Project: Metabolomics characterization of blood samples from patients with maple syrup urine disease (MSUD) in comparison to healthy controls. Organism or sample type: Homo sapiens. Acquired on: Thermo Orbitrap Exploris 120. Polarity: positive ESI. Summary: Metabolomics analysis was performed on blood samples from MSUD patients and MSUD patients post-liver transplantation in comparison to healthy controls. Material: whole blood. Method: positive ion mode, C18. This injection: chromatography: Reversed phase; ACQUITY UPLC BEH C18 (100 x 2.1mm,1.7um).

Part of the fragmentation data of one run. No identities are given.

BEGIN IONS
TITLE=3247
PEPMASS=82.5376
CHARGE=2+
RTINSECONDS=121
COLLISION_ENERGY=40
100.0246 10
72.0284 14
71.5302 19
71.0295 100
63.0227 5
62.5249 8
62.0243 41
55.0548 33
END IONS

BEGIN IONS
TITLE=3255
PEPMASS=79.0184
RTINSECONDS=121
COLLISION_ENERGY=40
79.0215 37
77.0390 20
73.4319 5
63.9979 27
61.0111 18
60.9869 14
56.9655 33
53.0392 100
53.0028 11
51.0238 8
END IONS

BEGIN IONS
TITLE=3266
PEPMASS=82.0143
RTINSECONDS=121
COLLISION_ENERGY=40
82.0142 10
71.0296 100
62.0243 42
56.9655 5
55.0548 22
END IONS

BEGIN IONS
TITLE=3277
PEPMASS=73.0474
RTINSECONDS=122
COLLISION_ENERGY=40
73.0473 91
71.0296 26
62.9902 5
62.0241 8
61.0110 19
57.0341 5
56.0583 7
56.0502 7
55.0548 100
55.0186 6
END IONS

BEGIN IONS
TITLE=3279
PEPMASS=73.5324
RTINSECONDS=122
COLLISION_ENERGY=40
71.5300 5
71.0296 35
62.9904 7
62.0245 12
61.0111 22
57.0342 7
56.0580 8
56.0503 14
55.0548 100
53.0392 5
END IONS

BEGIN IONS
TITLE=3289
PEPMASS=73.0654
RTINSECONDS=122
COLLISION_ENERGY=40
73.0653 43
71.0297 28
62.9903 6
62.0243 12
61.0110 22
58.0418 5
57.0343 5
56.0577 9
56.0501 8
55.0548 100
END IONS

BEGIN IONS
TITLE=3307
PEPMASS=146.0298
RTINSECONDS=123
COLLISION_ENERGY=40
130.0494 68
105.0702 62
105.0028 70
91.0539 52
87.0437 44
86.9929 78
84.0813 98
84.0447 100
56.0500 44
END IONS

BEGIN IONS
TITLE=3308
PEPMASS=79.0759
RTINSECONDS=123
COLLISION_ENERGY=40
77.0388 15
63.9981 29
61.0111 20
60.9871 12
56.9653 35
53.0392 100
53.0028 15
51.0237 8
END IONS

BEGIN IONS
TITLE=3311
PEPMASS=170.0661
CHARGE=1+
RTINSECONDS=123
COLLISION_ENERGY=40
147.0507 5
128.0192 13
125.1122 100
124.1059 21
110.0090 5
105.0035 21
86.9931 27
82.0141 4
68.9826 17
END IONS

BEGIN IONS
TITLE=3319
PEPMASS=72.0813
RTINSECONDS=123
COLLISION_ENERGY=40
72.0813 54
61.0110 11
57.0579 14
55.0548 100
53.0393 5
END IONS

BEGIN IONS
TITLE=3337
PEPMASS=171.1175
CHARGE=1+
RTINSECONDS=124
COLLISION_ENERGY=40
171.1176 6
126.1154 8
125.1121 100
124.1059 17
END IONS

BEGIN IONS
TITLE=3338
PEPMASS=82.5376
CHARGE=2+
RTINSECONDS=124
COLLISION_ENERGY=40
100.0247 10
80.0349 4
72.0283 11
71.5304 18
71.0296 100
63.0229 5
62.5249 6
62.0243 42
55.0548 24
END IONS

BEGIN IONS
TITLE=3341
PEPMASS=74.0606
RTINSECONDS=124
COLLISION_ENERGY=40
74.0605 100
72.0283 2
71.5302 5
71.0296 22
62.5255 2
62.0243 8
57.0341 12
56.9656 5
56.0581 3
56.0500 6
END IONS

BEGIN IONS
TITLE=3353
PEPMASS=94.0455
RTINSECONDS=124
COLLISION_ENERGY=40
82.0144 7
80.0348 4
72.0284 15
71.0296 100
67.0547 13
63.0231 5
62.0243 40
END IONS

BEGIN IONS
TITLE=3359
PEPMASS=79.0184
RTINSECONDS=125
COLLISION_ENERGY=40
79.0216 52
77.0390 18
63.9984 28
61.0111 21
60.9872 8
56.9653 35
53.0391 100
53.0027 11
51.0238 7
END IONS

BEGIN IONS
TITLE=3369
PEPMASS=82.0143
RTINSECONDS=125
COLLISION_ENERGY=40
82.0142 10
80.0348 5
71.0296 100
62.0243 41
55.0548 15
END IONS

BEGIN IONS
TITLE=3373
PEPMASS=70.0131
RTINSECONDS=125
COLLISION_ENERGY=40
68.0494 24
62.0245 74
56.9652 100
53.0390 18
53.0027 19
END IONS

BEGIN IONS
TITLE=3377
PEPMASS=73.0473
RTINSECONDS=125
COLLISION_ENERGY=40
73.0472 99
71.5303 5
71.0296 40
62.9903 6
62.0245 13
61.0110 23
58.0420 6
56.0582 7
56.0499 7
55.0548 100
END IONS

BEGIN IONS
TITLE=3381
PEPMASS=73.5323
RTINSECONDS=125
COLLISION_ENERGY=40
72.0290 4
71.5301 6
71.0296 44
62.0244 16
61.0109 21
56.0582 8
56.0501 9
55.0548 100
55.0183 7
53.0392 5
END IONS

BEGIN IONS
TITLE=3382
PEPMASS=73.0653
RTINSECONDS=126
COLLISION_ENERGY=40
73.0652 41
71.5303 6
71.0296 46
62.9903 8
62.0243 22
61.0110 23
56.0581 9
56.0500 10
55.0548 100
53.0392 6
END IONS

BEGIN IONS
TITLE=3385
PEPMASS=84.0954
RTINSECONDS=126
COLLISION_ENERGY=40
72.0283 100
67.0549 9
63.0229 35
56.9657 6
56.0577 5
56.0503 27
53.0031 6
END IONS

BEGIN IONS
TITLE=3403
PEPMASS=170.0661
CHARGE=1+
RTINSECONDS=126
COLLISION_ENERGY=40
147.0505 6
128.0193 14
125.1121 100
124.1058 20
110.0091 5
105.0035 21
86.9931 29
82.0141 5
68.9827 18
END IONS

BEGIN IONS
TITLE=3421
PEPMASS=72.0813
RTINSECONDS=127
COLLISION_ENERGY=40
72.0812 61
61.0109 11
57.0579 13
55.0548 100
53.0392 4
END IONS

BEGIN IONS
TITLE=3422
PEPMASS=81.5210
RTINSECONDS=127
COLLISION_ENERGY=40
79.0546 14
71.0295 100
62.0243 46
END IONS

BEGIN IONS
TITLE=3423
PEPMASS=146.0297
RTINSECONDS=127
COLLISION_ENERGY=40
119.0498 79
105.0044 61
91.0551 75
87.0447 38
86.9933 100
84.0810 86
84.0453 52
80.0733 37
END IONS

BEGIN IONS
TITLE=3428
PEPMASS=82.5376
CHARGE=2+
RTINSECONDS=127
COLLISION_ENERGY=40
100.0245 10
80.0347 5
72.0282 13
71.5302 19
71.0295 100
63.0230 5
62.5249 9
62.0243 44
55.0548 20
END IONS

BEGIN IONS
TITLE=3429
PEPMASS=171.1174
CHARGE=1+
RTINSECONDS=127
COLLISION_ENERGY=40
171.1177 5
126.1153 8
125.1121 100
124.1058 16
END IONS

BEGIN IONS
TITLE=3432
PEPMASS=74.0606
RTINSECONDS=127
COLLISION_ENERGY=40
74.0605 100
72.0283 4
71.5295 4
71.0297 26
63.0229 2
62.0243 9
57.0341 9
56.9653 5
56.0581 2
56.0499 5
END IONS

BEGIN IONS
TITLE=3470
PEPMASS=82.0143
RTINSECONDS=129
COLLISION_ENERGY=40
82.0141 11
71.0296 100
62.0243 42
55.0548 13
END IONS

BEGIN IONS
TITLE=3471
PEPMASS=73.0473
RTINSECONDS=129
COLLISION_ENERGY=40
73.0473 95
71.5303 5
71.0296 52
62.9901 5
62.0243 22
61.0110 19
57.0342 5
56.0585 7
56.0501 8
55.0548 100
END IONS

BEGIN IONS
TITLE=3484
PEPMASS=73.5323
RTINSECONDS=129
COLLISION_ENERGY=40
72.0283 8
71.5299 12
71.0295 74
62.9902 7
62.0244 27
61.0108 21
57.0341 6
56.0582 8
56.0499 13
55.0548 100
END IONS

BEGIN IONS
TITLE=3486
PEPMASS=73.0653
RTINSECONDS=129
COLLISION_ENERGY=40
73.0654 44
71.0296 54
62.9902 7
62.0243 19
61.0110 20
57.0343 5
56.0580 7
56.0499 9
55.0548 100
53.0390 5
END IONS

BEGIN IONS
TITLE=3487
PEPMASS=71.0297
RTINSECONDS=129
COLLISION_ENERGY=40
71.0295 53
62.5257 6
62.0243 23
57.0578 27
56.0498 6
55.0548 100
53.0392 7
53.0025 6
END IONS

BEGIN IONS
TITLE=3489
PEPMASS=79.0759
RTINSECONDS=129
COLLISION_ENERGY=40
77.0390 14
63.9983 32
61.0113 13
60.9871 7
59.9934 7
56.9652 29
53.0391 100
53.0028 14
51.0238 7
END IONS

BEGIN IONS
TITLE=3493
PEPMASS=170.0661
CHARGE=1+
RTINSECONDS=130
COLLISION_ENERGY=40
147.0506 5
128.0191 14
125.1121 100
124.1060 20
110.0088 6
105.0035 23
100.0247 4
86.9931 29
82.0143 5
68.9826 21
END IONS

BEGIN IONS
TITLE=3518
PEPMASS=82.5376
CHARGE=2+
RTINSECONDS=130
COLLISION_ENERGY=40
100.0245 10
72.0283 14
71.5302 20
71.0295 100
63.0229 6
62.5249 7
62.0243 46
55.0548 13
END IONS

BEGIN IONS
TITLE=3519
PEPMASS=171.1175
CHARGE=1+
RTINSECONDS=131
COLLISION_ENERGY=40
171.1181 5
126.1151 7
125.1121 100
124.1059 17
END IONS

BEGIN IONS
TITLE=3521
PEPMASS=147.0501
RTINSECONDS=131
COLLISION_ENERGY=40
119.0840 30
105.0025 34
91.0542 37
86.9930 63
84.0815 40
84.0446 100
END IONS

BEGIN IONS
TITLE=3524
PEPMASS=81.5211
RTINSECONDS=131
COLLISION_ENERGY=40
79.0546 10
71.0296 100
62.0243 46
END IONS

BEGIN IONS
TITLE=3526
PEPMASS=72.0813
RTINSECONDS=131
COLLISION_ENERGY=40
72.0813 54
61.0111 9
57.0579 13
55.0548 100
55.0184 4
53.0391 4
END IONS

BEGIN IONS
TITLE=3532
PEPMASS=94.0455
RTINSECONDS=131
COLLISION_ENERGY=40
82.0140 7
80.0348 4
72.0282 14
71.0295 100
67.0549 7
63.0229 4
62.0243 37
END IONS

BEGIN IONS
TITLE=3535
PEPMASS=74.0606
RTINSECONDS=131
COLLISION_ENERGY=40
74.0604 100
72.0281 3
71.5302 5
71.0295 26
62.0243 11
58.0294 1
57.0338 8
56.9654 4
56.0583 2
56.0499 5
END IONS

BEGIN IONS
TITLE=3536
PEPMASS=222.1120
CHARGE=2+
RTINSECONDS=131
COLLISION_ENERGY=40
225.0427 94
222.1125 100
178.1226 34
163.0383 17
135.0438 22
120.0805 27
119.0492 38
91.0546 20
70.0658 20
58.0657 40
END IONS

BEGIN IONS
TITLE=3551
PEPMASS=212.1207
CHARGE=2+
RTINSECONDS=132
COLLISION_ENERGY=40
195.0870 17
178.0597 14
167.0933 20
166.0865 15
122.0714 12
110.0714 59
110.0240 12
86.0970 52
70.0655 100
69.0702 18
END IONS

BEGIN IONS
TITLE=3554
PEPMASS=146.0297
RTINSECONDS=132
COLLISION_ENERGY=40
119.0496 96
105.0696 60
105.0015 94
91.0541 85
86.9931 100
84.0804 82
END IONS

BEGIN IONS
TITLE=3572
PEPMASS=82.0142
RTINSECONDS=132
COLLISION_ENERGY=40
82.0142 12
71.0295 100
62.0243 45
55.0548 8
END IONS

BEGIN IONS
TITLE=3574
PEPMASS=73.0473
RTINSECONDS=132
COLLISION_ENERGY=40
73.0473 100
71.5301 13
71.0295 94
62.9901 6
62.5248 7
62.0243 35
61.0110 22
56.0580 8
56.0497 10
55.0548 99
END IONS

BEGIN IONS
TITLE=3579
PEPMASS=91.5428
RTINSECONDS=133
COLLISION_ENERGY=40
82.0142 12
74.0472 7
73.0473 100
72.9375 19
71.0295 10
65.0390 28
56.9652 8
END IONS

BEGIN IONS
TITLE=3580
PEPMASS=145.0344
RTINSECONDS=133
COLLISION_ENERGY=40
145.0343 92
117.0706 33
117.0400 95
115.0247 36
105.0045 33
99.0445 100
86.9933 42
84.9602 53
71.0500 34
68.9825 77
END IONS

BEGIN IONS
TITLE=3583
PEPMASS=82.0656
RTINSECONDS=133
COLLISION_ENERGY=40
80.0348 4
71.0296 100
62.0243 49
55.0547 9
END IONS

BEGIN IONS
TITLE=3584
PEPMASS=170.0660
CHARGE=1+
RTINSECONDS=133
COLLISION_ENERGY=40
147.0504 7
128.0191 16
125.1121 100
124.1059 20
110.0090 6
105.0035 25
100.0247 5
86.9931 32
82.0143 6
68.9826 20
END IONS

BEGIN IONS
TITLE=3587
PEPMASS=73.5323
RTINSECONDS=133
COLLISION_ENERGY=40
72.0284 11
71.5303 20
71.0296 96
62.9900 6
62.0244 38
61.0110 25
57.0341 8
56.0581 9
56.0500 11
55.0548 100
END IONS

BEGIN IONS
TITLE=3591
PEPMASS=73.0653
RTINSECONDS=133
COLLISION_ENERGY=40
73.0653 40
71.5302 11
71.0296 94
62.9904 8
62.0244 38
61.0109 23
56.0580 10
56.0500 8
55.0548 100
55.0182 6
END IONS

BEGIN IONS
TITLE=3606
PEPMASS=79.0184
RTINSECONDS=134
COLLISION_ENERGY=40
79.0217 50
77.0392 15
63.9983 35
61.0111 21
60.9871 15
58.5040 7
56.9656 45
53.0392 100
53.0027 17
51.0239 13
END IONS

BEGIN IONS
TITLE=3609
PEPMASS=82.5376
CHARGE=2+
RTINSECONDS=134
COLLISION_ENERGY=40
100.0245 10
72.0282 14
71.5302 17
71.0295 100
63.0230 5
62.5250 8
62.0243 43
55.0548 11
END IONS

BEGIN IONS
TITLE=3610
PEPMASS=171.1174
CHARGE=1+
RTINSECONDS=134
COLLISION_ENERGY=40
171.1170 6
126.1154 7
125.1121 100
124.1058 18
END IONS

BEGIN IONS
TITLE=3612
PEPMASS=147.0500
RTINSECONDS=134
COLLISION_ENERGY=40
105.0695 35
105.0024 35
91.0549 48
86.9927 34
84.0445 100
68.9829 36
END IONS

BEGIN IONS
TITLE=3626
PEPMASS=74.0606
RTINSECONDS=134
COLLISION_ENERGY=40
74.0605 100
72.0283 5
71.5303 6
71.0296 39
62.5246 4
62.0244 16
57.0340 7
56.9651 5
56.0580 2
56.0498 5
END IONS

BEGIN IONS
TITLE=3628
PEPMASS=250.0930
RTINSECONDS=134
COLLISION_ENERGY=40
250.0932 27
162.1016 7
161.0959 31
152.0474 9
137.0636 5
136.0616 100
133.0649 6
120.0569 13
118.0772 5
98.9844 6
END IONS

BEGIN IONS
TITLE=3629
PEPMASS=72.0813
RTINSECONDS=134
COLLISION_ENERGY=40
72.0813 55
61.0111 8
57.0578 12
55.0548 100
END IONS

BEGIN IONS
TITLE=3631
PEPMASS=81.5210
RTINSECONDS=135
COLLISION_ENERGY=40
79.0547 9
71.0296 100
62.0243 45
END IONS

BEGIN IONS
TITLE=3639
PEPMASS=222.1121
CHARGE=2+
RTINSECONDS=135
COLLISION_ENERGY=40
225.0426 84
222.1119 100
178.1220 33
163.0389 16
135.0440 19
120.0810 55
119.0493 36
91.0544 19
70.0654 21
58.0656 31
END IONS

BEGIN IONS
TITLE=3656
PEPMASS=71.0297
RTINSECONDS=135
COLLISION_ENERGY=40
71.0296 70
62.0241 29
57.0579 25
55.0548 100
53.0392 6
53.0030 4
END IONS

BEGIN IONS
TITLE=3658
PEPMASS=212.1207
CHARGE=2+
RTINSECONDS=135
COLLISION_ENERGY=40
195.0869 18
167.0928 19
166.0860 22
132.5752 16
122.0713 9
110.0718 58
110.0232 29
86.0966 41
70.0656 100
69.0702 24
END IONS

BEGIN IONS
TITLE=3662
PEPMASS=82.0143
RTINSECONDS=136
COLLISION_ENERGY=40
82.0141 12
71.0295 100
62.0243 48
55.0547 7
END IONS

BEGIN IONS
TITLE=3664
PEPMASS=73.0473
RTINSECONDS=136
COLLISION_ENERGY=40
73.0472 95
71.5300 10
71.0295 97
62.9905 6
62.5249 6
62.0244 40
61.0110 23
56.0581 9
56.0500 11
55.0548 100
END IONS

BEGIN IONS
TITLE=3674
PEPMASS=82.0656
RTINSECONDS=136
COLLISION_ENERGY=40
71.0295 100
62.0243 47
55.0548 8
END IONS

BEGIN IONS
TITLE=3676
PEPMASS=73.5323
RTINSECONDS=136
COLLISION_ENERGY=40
72.0286 10
71.5303 12
71.0295 100
62.5250 7
62.0243 33
61.0110 18
57.0341 7
56.0580 6
56.0498 12
55.0548 72
END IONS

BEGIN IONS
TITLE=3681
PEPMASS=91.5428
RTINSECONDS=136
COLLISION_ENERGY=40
82.0139 15
73.0472 100
72.9373 19
71.0295 14
65.0390 28
56.9653 9
END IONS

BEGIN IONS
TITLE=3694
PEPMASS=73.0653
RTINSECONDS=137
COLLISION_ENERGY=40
73.0652 44
71.5302 12
71.0296 94
62.9902 6
62.0243 36
61.0110 21
56.0580 7
56.0499 12
55.0547 100
55.0182 5
END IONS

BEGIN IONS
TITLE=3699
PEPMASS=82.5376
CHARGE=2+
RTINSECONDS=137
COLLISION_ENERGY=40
100.0244 9
72.0281 12
71.5301 18
71.0295 100
63.0230 6
62.5250 8
62.0243 43
55.0548 10
END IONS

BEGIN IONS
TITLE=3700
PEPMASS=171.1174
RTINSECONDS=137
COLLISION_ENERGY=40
171.1174 6
126.1153 7
125.1121 100
124.1058 18
88.9904 4
87.9942 5
END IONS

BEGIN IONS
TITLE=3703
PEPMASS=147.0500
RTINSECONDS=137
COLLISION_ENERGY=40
119.0847 58
119.0497 100
105.0696 67
91.0541 88
84.0445 94
END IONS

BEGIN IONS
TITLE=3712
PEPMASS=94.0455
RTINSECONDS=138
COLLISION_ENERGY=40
82.0144 6
72.0282 13
71.0295 100
67.0547 4
63.0229 5
62.0243 34
END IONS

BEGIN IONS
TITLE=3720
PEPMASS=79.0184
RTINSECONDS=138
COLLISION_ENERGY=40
79.0215 55
77.0387 14
63.9982 29
61.0112 15
60.9873 10
60.6523 8
56.9653 38
53.0391 100
53.0028 18
51.0236 10
END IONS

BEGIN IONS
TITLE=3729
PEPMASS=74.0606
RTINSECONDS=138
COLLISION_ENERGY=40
74.0604 100
72.0285 5
71.5301 7
71.0296 48
62.5250 2
62.0243 18
57.0340 8
56.9652 4
56.0580 2
56.0500 4
END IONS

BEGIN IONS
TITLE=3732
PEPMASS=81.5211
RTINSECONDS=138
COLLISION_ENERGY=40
79.0545 7
71.0295 100
62.0243 45
END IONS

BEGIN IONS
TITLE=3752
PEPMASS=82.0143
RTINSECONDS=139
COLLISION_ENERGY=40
82.0142 13
71.0296 100
62.0243 49
55.0548 7
END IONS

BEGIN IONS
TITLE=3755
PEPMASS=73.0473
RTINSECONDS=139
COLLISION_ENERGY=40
73.0472 86
71.5298 15
71.0296 100
62.5253 10
62.0243 38
61.0109 17
57.0340 7
56.0582 9
56.0501 10
55.0548 91
END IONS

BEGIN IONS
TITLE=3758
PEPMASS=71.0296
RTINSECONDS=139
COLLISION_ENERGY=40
71.0296 70
63.0232 5
62.0243 29
57.0579 30
56.0498 5
55.0548 100
53.0389 8
END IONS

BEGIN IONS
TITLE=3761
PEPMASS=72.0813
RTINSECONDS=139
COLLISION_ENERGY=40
72.0812 67
61.0109 10
57.0580 15
55.0548 100
55.0182 4
END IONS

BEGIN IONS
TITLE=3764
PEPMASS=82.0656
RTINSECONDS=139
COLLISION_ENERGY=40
71.0295 100
62.0243 49
55.0547 8
END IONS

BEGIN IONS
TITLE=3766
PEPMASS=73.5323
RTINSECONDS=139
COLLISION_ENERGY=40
72.0285 9
71.5298 16
71.0295 100
62.0244 30
61.0110 12
57.0340 5
56.0580 7
56.0499 14
55.0548 69
53.0393 5
END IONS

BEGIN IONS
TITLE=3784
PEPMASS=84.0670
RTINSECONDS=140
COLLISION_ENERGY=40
72.0283 100
63.0230 35
57.0342 4
56.0501 12
END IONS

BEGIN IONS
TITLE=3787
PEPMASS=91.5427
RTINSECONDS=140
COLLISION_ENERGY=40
82.0138 13
74.0480 6
73.0473 100
72.9374 18
71.0293 10
65.0387 27
62.0244 5
56.9654 7
END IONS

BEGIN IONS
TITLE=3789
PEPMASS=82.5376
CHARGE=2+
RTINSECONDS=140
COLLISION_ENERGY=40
100.0245 12
72.0282 15
71.5301 20
71.0295 100
63.0230 5
62.5249 7
62.0243 40
55.0548 9
END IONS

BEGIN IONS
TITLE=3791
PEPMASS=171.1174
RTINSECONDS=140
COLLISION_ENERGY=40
171.1167 6
126.1155 8
125.1120 100
124.1058 18
107.0008 5
106.0042 5
88.9902 5
87.9939 7
69.9832 4
END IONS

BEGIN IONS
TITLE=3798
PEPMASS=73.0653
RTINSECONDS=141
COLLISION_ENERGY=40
73.0651 36
71.5302 15
71.0295 100
62.9901 4
62.0243 35
61.0110 16
56.0581 8
56.0500 8
55.0548 70
55.0183 5
END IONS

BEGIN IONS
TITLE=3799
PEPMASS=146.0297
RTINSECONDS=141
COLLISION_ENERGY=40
119.0504 100
68.9831 70
66.0731 63
END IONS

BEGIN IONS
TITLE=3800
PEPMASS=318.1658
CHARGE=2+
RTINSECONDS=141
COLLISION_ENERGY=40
488.2589 8
318.1664 23
309.6516 13
229.1178 9
201.1218 31
133.0608 12
120.0809 100
103.0536 9
86.0964 28
70.0655 21
END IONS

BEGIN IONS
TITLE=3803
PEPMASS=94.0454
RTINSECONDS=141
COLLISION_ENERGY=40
82.0140 8
72.0282 12
71.0295 100
63.0226 5
62.0243 40
END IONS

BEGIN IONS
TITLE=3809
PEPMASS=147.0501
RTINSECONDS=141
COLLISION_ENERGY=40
119.0491 55
91.0544 77
86.9923 91
84.0811 58
84.0446 100
60.9755 57
END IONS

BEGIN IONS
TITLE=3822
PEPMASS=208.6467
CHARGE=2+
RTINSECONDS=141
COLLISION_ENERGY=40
149.0592 54
149.0228 16
147.1127 41
130.0856 35
129.1020 87
86.0968 78
84.0811 50
84.0444 29
72.0812 100
70.0653 32
END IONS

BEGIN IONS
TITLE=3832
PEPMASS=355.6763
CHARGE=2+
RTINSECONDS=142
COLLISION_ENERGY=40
320.6577 20
320.1578 77
285.0112 19
251.1476 16
141.1013 17
136.0608 19
110.0714 86
74.0602 16
73.0475 34
70.0657 100
END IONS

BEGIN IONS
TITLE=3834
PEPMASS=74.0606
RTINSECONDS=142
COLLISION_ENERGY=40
74.0605 100
72.0283 8
71.5302 9
71.0295 48
63.0229 3
62.5250 3
62.0243 18
57.0340 7
56.9655 4
56.0501 4
END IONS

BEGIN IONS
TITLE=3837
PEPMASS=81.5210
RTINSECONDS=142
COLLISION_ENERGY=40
79.0546 8
71.0295 100
62.0243 47
END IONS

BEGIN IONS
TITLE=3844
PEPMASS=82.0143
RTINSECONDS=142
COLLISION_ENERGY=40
82.0142 13
80.0349 4
71.0296 100
62.0243 50
55.0548 7
END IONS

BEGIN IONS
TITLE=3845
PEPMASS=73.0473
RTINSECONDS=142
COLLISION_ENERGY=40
73.0472 73
71.5303 13
71.0295 100
62.0243 32
61.0108 16
56.0579 5
56.0500 9
55.0548 66
END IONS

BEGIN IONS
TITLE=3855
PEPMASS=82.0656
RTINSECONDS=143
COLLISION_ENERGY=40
71.0295 100
62.0243 49
55.0548 8
END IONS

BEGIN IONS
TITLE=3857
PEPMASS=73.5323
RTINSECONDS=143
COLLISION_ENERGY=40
72.0283 13
71.5298 13
71.0295 100
62.9902 5
62.5249 7
62.0242 38
61.0111 16
56.0580 6
56.0500 9
55.0548 57
END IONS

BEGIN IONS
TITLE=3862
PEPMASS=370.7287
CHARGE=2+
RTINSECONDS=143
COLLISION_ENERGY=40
370.7296 100
356.2054 14
355.0674 20
285.0114 16
175.1195 12
110.0718 12
91.0572 9
84.0813 10
73.0474 23
70.0655 97
END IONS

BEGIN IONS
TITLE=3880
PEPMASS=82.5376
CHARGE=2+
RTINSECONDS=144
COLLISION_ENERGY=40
100.0245 11
72.0283 14
71.5302 18
71.0295 100
63.0230 5
62.5249 6
62.0243 41
55.0548 9
END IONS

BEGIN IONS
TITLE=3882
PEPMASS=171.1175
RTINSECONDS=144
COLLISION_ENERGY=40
171.1173 6
126.1151 8
125.1120 100
124.1059 17
107.0008 5
106.0042 6
88.9904 7
87.9938 8
70.9801 5
69.9835 5
END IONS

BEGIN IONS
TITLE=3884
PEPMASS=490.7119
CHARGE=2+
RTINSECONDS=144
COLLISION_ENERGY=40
776.3312 9
604.2791 6
481.7026 7
205.0969 18
177.1020 59
133.0611 12
121.0844 8
120.0808 100
87.0555 6
70.0657 12
END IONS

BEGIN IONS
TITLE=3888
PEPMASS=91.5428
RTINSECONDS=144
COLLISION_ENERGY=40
82.0141 19
80.0379 5
74.0468 5
73.0473 100
72.9378 20
71.0297 8
66.0224 4
65.0391 33
56.9651 9
END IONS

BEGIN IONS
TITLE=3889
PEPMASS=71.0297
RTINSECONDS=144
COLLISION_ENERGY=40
71.0296 67
62.0246 21
57.0579 28
56.0501 5
55.0548 100
53.0028 6
END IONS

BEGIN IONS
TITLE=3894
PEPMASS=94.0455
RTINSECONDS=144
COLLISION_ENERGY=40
82.0142 8
80.0348 5
72.0283 13
71.0296 100
67.0545 4
63.0231 5
62.0243 40
END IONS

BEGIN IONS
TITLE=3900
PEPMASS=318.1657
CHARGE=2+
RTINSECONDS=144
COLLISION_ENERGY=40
318.1651 28
229.1200 32
201.1231 94
156.1002 17
133.0613 16
120.0808 100
86.0968 84
84.0815 19
72.0814 18
70.0655 54
END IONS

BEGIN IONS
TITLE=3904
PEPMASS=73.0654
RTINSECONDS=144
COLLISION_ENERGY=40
73.0653 31
71.5302 11
71.0296 100
62.9904 5
62.5253 4
62.0243 39
61.0110 17
56.0581 4
56.0500 9
55.0548 66
END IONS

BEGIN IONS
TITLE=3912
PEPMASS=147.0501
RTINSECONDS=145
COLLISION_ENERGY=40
130.0489 40
105.0692 56
105.0041 51
91.0547 100
91.0253 44
84.0818 49
84.0451 73
END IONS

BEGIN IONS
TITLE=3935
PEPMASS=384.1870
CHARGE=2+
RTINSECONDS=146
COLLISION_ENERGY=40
320.6580 29
320.1579 100
311.1570 11
282.6433 14
252.0721 20
251.1506 9
129.0657 27
110.0715 78
101.0711 49
70.0655 85
END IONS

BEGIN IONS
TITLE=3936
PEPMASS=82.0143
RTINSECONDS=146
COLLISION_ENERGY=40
82.0142 11
71.0296 100
62.0243 47
55.0548 9
END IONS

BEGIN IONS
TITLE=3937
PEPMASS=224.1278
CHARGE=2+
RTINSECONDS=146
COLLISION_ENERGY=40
226.0426 9
224.1280 100
165.0544 38
121.0842 35
121.0645 16
120.0806 45
93.0702 40
79.0548 12
70.0658 12
58.0655 9
END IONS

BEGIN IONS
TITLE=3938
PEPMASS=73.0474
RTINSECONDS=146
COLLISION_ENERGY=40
73.0473 81
71.5301 11
71.0295 100
62.9903 6
62.0243 36
61.0109 16
57.0341 6
56.0581 8
56.0501 9
55.0548 70
END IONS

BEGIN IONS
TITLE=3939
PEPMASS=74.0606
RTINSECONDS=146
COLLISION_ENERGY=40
74.0605 100
72.0284 5
71.5301 7
71.0296 44
62.5251 3
62.0244 15
57.0341 6
56.9653 2
56.0578 2
56.0501 5
END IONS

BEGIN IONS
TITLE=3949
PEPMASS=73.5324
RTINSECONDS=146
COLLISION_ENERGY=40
72.0279 12
71.5303 18
71.0296 100
63.0235 5
62.5250 8
62.0243 37
61.0110 17
56.0581 8
56.0499 11
55.0548 61
END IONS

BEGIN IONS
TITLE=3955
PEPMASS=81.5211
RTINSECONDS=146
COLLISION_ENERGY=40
79.0547 9
71.0296 100
62.0244 47
END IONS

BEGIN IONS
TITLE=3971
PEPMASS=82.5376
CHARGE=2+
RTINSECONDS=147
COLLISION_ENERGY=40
100.0246 11
80.0348 5
72.0283 15
71.5302 19
71.0296 100
63.0229 5
62.5251 7
62.0243 37
55.0548 14
END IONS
